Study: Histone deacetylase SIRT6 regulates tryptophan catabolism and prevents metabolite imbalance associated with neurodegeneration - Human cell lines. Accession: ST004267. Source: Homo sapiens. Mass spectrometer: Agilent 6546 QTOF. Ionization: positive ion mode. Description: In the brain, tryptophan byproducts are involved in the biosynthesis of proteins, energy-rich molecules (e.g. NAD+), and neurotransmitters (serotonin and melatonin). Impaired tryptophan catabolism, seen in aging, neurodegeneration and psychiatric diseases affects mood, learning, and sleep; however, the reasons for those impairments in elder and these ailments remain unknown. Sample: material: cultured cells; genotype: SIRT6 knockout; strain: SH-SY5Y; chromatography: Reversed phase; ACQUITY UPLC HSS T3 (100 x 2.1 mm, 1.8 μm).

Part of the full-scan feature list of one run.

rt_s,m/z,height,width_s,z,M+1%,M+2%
380,199.057,1.5e5,5,1,8,-
384,276.180,2.5e5,5,-,-,-
384,601.333,1.6e5,23,1,37,9
386,431.168,3.1e5,11,1,28,4
386,712.091,1.8e5,8,1,27,7
387,205.100,3.8e7,11,-,-,-
387,206.101,1.5e7,8,1,8,1
387,409.188,1.5e7,6,1,23,4
387,188.071,1.1e7,8,1,12,1
387,159.091,2.9e5,8,1,20,-
387,231.170,1.8e5,8,1,14,-
390,227.079,1.1e6,13,1,13,2
390,243.053,2.4e5,11,1,16,8
391,318.181,3.6e6,5,1,23,3
391,261.144,1.9e6,8,1,13,2
391,197.128,2.8e5,6,1,14,-
391,283.126,1.5e5,6,1,15,-
393,114.093,3.8e7,9,1,14,1
393,227.176,2.4e7,6,1,17,1
393,136.074,2.2e7,9,1,7,-
393,249.157,5.5e6,6,1,14,1
393,152.047,3.9e5,6,1,6,8
393,177.100,1.8e5,9,1,10,-
393,204.060,1.7e5,6,1,11,-
394,194.031,2.2e5,5,-,-,-
394,80.948,1.5e5,6,-,-,-
395,281.113,2.1e5,8,1,16,-
400,305.156,1.8e6,5,1,15,3
400,300.201,2.3e5,5,-,-,-
400,283.174,1.7e5,5,-,-,-
400,516.317,1.6e5,6,1,33,-
403,214.051,4.2e6,5,1,9,5
403,192.069,4.1e6,5,1,8,4
403,786.164,1.2e6,6,1,33,8
403,405.112,8.1e5,5,1,18,10
403,808.145,4.6e5,6,1,32,-
403,174.058,3.9e5,5,1,9,5
403,230.024,3.0e5,6,1,9,12
403,144.065,2.7e5,5,1,6,41
403,413.141,1.6e5,5,-,-,-
404,348.070,6.5e5,6,1,12,-
404,439.101,6.0e5,6,1,20,4
404,381.527,3.4e5,5,3,55,-
404,571.786,2.6e5,5,2,57,-
406,789.146,5.6e5,5,1,7,-
406,788.945,4.9e5,5,1,16,-
406,789.346,4.6e5,5,-,-,-
406,789.546,2.9e5,5,-,-,-
406,788.745,2.6e5,5,1,63,-
406,986.180,2.6e5,5,1,13,-
406,985.929,2.4e5,5,2,98,-
406,986.681,1.5e5,5,-,-,-
408,958.947,1.5e5,5,3,89,-
409,828.091,8.2e6,6,1,5,-
409,709.936,7.8e6,6,1,2,-
409,710.079,7.6e6,6,1,1,-
409,828.425,5.7e6,6,1,2,-
409,827.923,5.6e6,6,3,141,-
409,710.222,5.6e6,6,1,1,-
409,709.792,5.5e6,6,1,7,-
409,710.365,3.5e6,6,-,-,-
409,993.506,3.3e6,6,1,13,-
409,993.706,3.2e6,6,1,6,-
409,993.907,2.5e6,6,1,3,-
409,993.305,2.4e6,6,1,33,-
409,827.755,2.2e6,6,-,-,-
409,709.648,2.2e6,6,1,35,-
409,621.319,2.1e6,6,-,-,-
409,710.507,2.1e6,6,-,-,-
409,621.444,2.0e6,6,-,-,-
409,828.758,2.0e6,6,-,-,-
409,994.107,1.6e6,6,1,2,-
409,621.569,1.5e6,6,-,-,-
409,621.193,1.5e6,6,2,53,-
409,168.175,1.3e6,6,1,12,-
409,993.104,9.9e5,6,-,-,-
409,621.068,5.9e5,6,1,24,-
409,244.154,5.3e5,6,1,15,-
409,621.820,5.2e5,6,-,-,-
409,997.901,4.4e5,6,1,15,-
409,998.101,4.4e5,6,-,-,-
409,831.752,4.2e5,6,3,82,-
409,998.301,3.4e5,6,-,-,-
409,831.585,3.4e5,6,3,126,-
409,997.700,3.3e5,6,1,37,-
409,442.146,3.2e5,6,1,23,-
409,621.945,2.6e5,6,-,-,-
409,998.502,2.3e5,6,-,-,-
409,221.577,2.0e5,6,2,28,-
409,831.417,1.5e5,6,-,-,-
409,901.778,1.5e5,5,-,-,-
409,901.611,1.5e5,4,-,-,-
411,828.153,2.0e5,9,3,143,-
411,223.141,1.5e5,5,-,-,-
415,706.084,7.4e6,6,1,2,-
415,706.227,7.1e6,6,1,1,-
415,823.597,7.1e6,6,1,5,-
415,706.370,5.3e6,6,1,0,-
415,705.940,5.2e6,6,1,7,-
415,823.429,5.0e6,6,3,137,-
